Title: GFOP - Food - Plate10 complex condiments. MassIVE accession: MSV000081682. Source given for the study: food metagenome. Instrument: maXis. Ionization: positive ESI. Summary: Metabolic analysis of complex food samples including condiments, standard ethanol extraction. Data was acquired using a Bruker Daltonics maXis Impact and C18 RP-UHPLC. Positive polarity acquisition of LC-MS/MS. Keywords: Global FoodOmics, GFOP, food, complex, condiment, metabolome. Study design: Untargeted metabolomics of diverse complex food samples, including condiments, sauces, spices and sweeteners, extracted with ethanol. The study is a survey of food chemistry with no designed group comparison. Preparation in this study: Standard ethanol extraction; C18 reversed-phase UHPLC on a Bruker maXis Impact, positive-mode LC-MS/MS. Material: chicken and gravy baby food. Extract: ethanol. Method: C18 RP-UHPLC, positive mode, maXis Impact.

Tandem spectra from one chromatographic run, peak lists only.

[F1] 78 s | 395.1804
110.0719 <1000> 120.0793 <396> 270.1208 <248> 70.0665 <184> 217.1351 <153> 207.1154 <109>
212.1210 <108> 217.0985 <104> 239.1105 <104> 253.0933 <98> 241.1282 <88> 195.0831 <83>
156.0781 <75> 252.1130 <74>

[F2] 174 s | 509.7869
183.1500 <1000> 380.2310 <490> 211.1431 <449> 358.1741 <359> 283.1765 <338> 129.1021 <294>
369.2008 <270> 226.1178 <238> 70.0659 <230> 186.1241 <213> 141.1028 <205> 282.1820 <170>
341.1501 <141> 261.1174 <136>

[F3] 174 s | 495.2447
136.0756 <1000> 249.1597 <491> 201.0882 <337> 137.0780 <115> 277.1528 <102> 250.1626 <95>
86.0959 <74> 243.1343 <72> 202.0893 <70> 215.1399 <65> 219.0990 <62> 155.0816 <48>
278.1583 <36> 102.0541 <32>

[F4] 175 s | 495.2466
136.0755 <1000> 249.1602 <480> 201.0871 <358> 277.1538 <136> 215.1417 <109> 243.1348 <96>
137.0774 <91> 219.0988 <80> 86.0976 <64> 250.1629 <56> 129.1045 <50> 114.0676 <39>
155.0815 <39> 90.0556 <38>

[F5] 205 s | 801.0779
390.1982 <1000> 801.0788 <746> 453.2429 <609> 354.1782 <395> 425.2497 <367> 171.0761 <340>
226.1187 <313> 372.1873 <246> 326.1823 <212> 155.0789 <209> 749.0482 <193> 396.1872 <193>
391.2011 <176> 297.1569 <172>

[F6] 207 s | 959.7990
959.8014 <1000> 840.4113 <854> 358.1706 <777> 840.7437 <775> 841.0797 <699> 430.2283 <673>
330.1769 <488> 171.0765 <386> 340.1610 <383> 841.4132 <357> 269.1254 <344> 958.1323 <342>
957.8038 <332> 390.1970 <310>

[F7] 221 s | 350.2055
202.1072 <1000> 145.0490 <492> 216.1223 <335> 123.1166 <213> 159.0652 <184> 99.0441 <139>
203.1096 <108> 243.1462 <97> 115.0378 <92> 81.0693 <75> 228.1221 <75> 102.0920 <70>
348.2078 <62> 143.0933 <61>

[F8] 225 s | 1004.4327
1004.4294 <1000> 446.2417 <255> 474.2326 <146> 694.3140 <129> 155.0812 <128> 311.1679 <119>
1002.4692 <117> 531.2529 <115> 127.0864 <111> 823.3555 <110> 372.1872 <101> 390.1971 <99>
171.0761 <88> 751.2905 <81>

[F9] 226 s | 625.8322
623.0278 <1000> 622.0247 <636> 155.0807 <191> 624.0306 <163> 127.0861 <123> 540.0035 <95>
541.0056 <81> 169.1340 <76> 477.9872 <55> 254.1476 <47> 226.1545 <43> 129.1007 <42>
311.1695 <41> 136.0756 <39>

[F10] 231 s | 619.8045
443.2595 <1000> 540.0024 <385> 209.0912 <320> 181.0965 <276> 444.2611 <216> 552.2266 <213>
297.1534 <182> 258.1429 <165> 477.9852 <144> 558.0135 <140> 344.1429 <140> 86.0963 <136>
275.1688 <126> 346.2081 <121>

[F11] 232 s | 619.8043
443.2592 <1000> 540.0029 <792> 181.0968 <337> 209.0917 <297> 558.0123 <285> 444.2617 <283>
477.9875 <273> 86.0965 <199> 552.2267 <178> 297.1551 <163> 258.1451 <155> 475.9915 <139>
275.1696 <135> 362.1002 <128>

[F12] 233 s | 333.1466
212.1100 <1000> 230.1238 <702> 154.1214 <385> 333.1474 <292> 184.1302 <257> 137.0956 <243>
116.0163 <196> 172.1331 <170> 109.1004 <126> 213.1141 <120> 240.1060 <119> 189.0325 <106>
169.0673 <99> 195.0831 <98>
